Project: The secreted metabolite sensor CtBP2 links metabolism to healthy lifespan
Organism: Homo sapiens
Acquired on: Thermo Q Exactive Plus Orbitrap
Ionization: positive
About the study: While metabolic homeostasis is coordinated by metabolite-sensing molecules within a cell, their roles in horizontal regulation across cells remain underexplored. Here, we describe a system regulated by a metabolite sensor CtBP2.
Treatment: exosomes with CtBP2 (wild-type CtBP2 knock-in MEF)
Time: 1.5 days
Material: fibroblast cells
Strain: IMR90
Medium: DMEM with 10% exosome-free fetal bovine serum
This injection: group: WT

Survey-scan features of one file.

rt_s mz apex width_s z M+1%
598 150.969 1.0e5 25 - -
598 132.958 1.6e4 20 - -
599 118.086 1.3e5 9 - -
599 272.091 2.3e4 5 2 23
600 255.081 7.5e4 5 2 18
600 262.103 2.4e4 5 1 18
601 164.984 2.4e4 24 - -
602 168.979 2.8e4 30 - -
602 252.107 8.0e4 4 1 9
602 588.206 1.8e4 4 1 25
602 157.086 1.3e4 44 - -
602 141.091 1.3e4 6 - -
603 222.097 4.4e4 5 1 8
603 481.211 2.3e4 6 1 25
603 113.060 1.3e4 9 - -
603 241.109 1.9e4 5 - -
603 234.067 1.2e4 6 2 24
604 644.010 1.1e4 42 - -
604 69.113 4.3e4 39 - -
605 77.023 1.7e4 43 - -
606 118.086 1.3e5 6 - -
607 263.087 6.8e4 5 1 11
607 141.091 1.4e4 3 - -
607 295.128 3.0e4 5 1 16
608 323.144 5.4e4 4 1 16
608 262.103 1.9e4 6 - -
608 375.114 2.5e4 5 1 14
608 248.087 1.3e4 5 - -
609 84.960 4.6e4 110 - -
609 249.071 4.1e4 5 1 10
609 166.986 1.3e4 39 - -
609 222.170 1.5e4 48 - -
610 288.064 7.7e4 6 1 10
610 221.092 4.8e4 4 - -
610 219.097 1.5e4 9 - -
610 141.091 1.2e4 3 - -
611 181.987 2.6e4 45 - -
612 252.107 3.3e4 4 1 10
612 118.086 1.3e5 9 - -
613 141.091 1.4e4 4 - -
614 87.080 4.0e4 17 - -
615 395.130 3.7e4 5 - -
615 748.296 2.5e4 4 - -
615 291.138 2.2e4 5 - -
616 290.080 3.3e4 8 - -
616 84.044 7.5e4 4 - -
616 296.244 7.2e4 6 - -
616 320.662 6.9e4 3 - -
616 162.021 2.3e4 4 - -
616 130.049 1.8e4 4 - -
616 233.131 1.8e4 12 - -
616 667.086 1.5e4 43 - -
617 76.021 5.0e4 2 - -
617 83.085 1.8e4 50 - -
617 179.048 1.1e5 3 - -
617 84.044 6.8e4 6 - -
617 296.241 6.4e4 3 - -
617 76.020 3.4e4 4 - -
617 76.021 3.0e4 5 - -
617 84.042 2.8e4 3 - -
617 311.083 2.1e4 6 - -
617 142.032 2.1e4 5 - -
617 130.049 2.0e4 5 - -
617 173.091 1.9e4 5 - -
617 245.059 1.4e4 6 - -
617 307.054 1.2e4 5 - -
617 312.086 1.1e4 6 - -
618 233.059 8.8e4 6 - -
618 68.351 6.1e4 4 - -
618 262.139 5.6e4 18 - -
618 246.144 5.1e4 11 1 9
618 278.134 3.7e4 8 1 14
618 84.043 3.2e4 5 - -
618 77.021 3.1e4 5 - -
618 308.670 2.9e4 5 - -
618 162.022 2.6e4 3 - -
618 307.509 2.1e4 5 2 41
618 134.081 1.8e4 3 - -
618 291.064 1.8e4 4 - -
618 68.350 1.7e4 4 - -
618 162.019 1.5e4 4 - -
618 570.189 1.5e4 4 - -
618 274.103 1.4e4 10 - -
618 310.106 6.2e4 5 - -
618 76.021 5.4e4 4 - -
618 294.111 4.1e4 6 - -
618 324.085 3.2e4 7 - -
618 340.080 2.9e4 5 - -
618 292.113 2.5e4 6 - -
618 132.958 2.3e4 9 - -
618 67.572 1.2e4 4 - -
619 84.044 4.2e4 4 - -
619 583.201 2.5e4 6 1 40
619 264.137 2.2e4 6 - -
619 330.072 1.2e4 8 - -
619 308.113 2.1e4 6 - -
620 164.091 4.5e4 4 - -
620 149.002 2.2e4 5 - -
620 263.106 2.1e4 7 - -
620 221.095 1.8e4 4 - -
620 76.021 1.1e4 3 - -
620 69.113 1.3e4 3 - -
620 248.142 1.2e4 6 - -
620 163.976 1.1e4 6 - -
621 216.170 1.8e4 20 - -
621 307.584 1.2e4 4 - -
621 157.086 1.3e4 2 - -
622 308.108 1.2e5 7 1 11
622 232.165 4.5e4 24 - -
622 248.160 3.5e4 23 1 12
622 308.087 2.9e4 3 - -
622 290.098 2.2e4 6 - -
622 219.097 1.6e4 5 - -
622 613.212 1.3e4 6 1 27
622 69.113 2.6e4 2 - -
623 118.086 1.4e5 15 - -
623 166.986 1.2e4 6 - -
623 87.080 3.9e4 8 - -
624 249.155 1.5e4 38 - -
625 187.053 1.3e4 5 - -
625 141.091 1.3e4 5 - -
625 182.081 1.3e4 12 1 17
626 335.096 1.4e4 6 - -
626 130.050 1.3e4 11 - -
626 114.066 1.2e4 36 - -
627 344.090 2.0e4 6 1 17
627 113.059 1.3e4 9 - -
627 169.086 1.2e4 13 - -
629 132.075 1.4e4 6 - -
629 141.091 1.3e4 5 - -
629 304.150 1.6e4 5 - -
630 195.069 5.5e4 5 2 13
630 350.101 2.6e4 5 1 17
630 483.151 2.1e4 6 1 14
632 314.090 1.5e4 7 - -
632 87.080 3.5e4 5 - -
633 456.634 2.1e4 5 2 29
633 141.091 1.3e4 3 - -
634 268.102 1.5e5 5 1 11
634 364.116 2.4e4 5 - -
635 206.102 1.6e4 5 - -
637 314.582 2.2e4 7 2 23
637 249.108 2.1e4 5 - -
637 278.572 4.4e4 5 2 18
638 169.086 1.2e4 6 - -
639 203.102 2.3e4 5 1 11
640 166.986 1.2e4 43 - -
641 378.132 4.7e4 5 1 15
641 167.013 3.4e4 216 1 4
641 178.107 2.2e4 5 - -
641 261.144 1.5e4 10 1 11
641 141.091 1.2e4 2 - -
642 323.144 3.2e4 6 1 16
643 120.065 5.7e4 46 - -
643 379.127 4.2e4 5 1 15
643 364.117 4.1e4 5 1 13
643 366.132 4.7e4 5 1 16
644 141.091 1.2e4 3 - -
644 380.111 4.6e4 7 1 14
645 392.111 4.7e4 5 1 17
645 87.080 3.7e4 11 - -
645 320.108 1.9e4 5 - -
645 493.703 1.4e4 5 2 46
645 392.148 1.2e4 6 - -
646 306.093 1.4e4 6 1 16
646 294.154 1.0e5 5 1 12
646 141.091 1.3e4 5 - -
647 478.697 1.6e4 5 2 48
648 222.112 1.3e4 6 - -
649 204.086 3.1e4 5 1 10
650 380.148 2.7e4 6 1 18
650 358.776 2.0e4 5 3 36
650 312.128 1.6e4 6 1 11
650 113.060 1.3e4 24 - -
650 537.661 5.6e4 6 2 45
650 101.060 1.2e4 48 - -
650 463.198 1.2e4 6 2 45
651 280.139 5.0e4 6 1 13
651 300.585 2.5e4 6 - -
651 277.103 5.5e4 7 1 13
652 141.091 1.3e4 2 - -
653 237.054 2.3e4 7 1 9
653 371.604 1.4e4 6 2 42
653 88.021 4.8e4 5 - -
654 119.019 1.9e4 2 - -
654 520.153 1.4e4 2 - -
654 394.127 1.2e4 6 - -
654 169.086 1.2e4 29 1 14
654 504.179 1.5e4 7 1 29
656 118.086 1.3e5 15 - -
656 268.562 1.9e4 6 2 21
657 73.065 5.1e4 136 - -
657 132.958 2.1e4 11 - -
657 219.097 1.5e4 5 - -
657 104.071 1.4e4 11 - -
657 221.577 1.5e4 5 - -
657 278.159 1.4e4 7 1 13
658 251.123 4.7e4 5 1 13
658 261.144 2.2e4 6 1 14
658 599.165 1.9e4 6 1 19
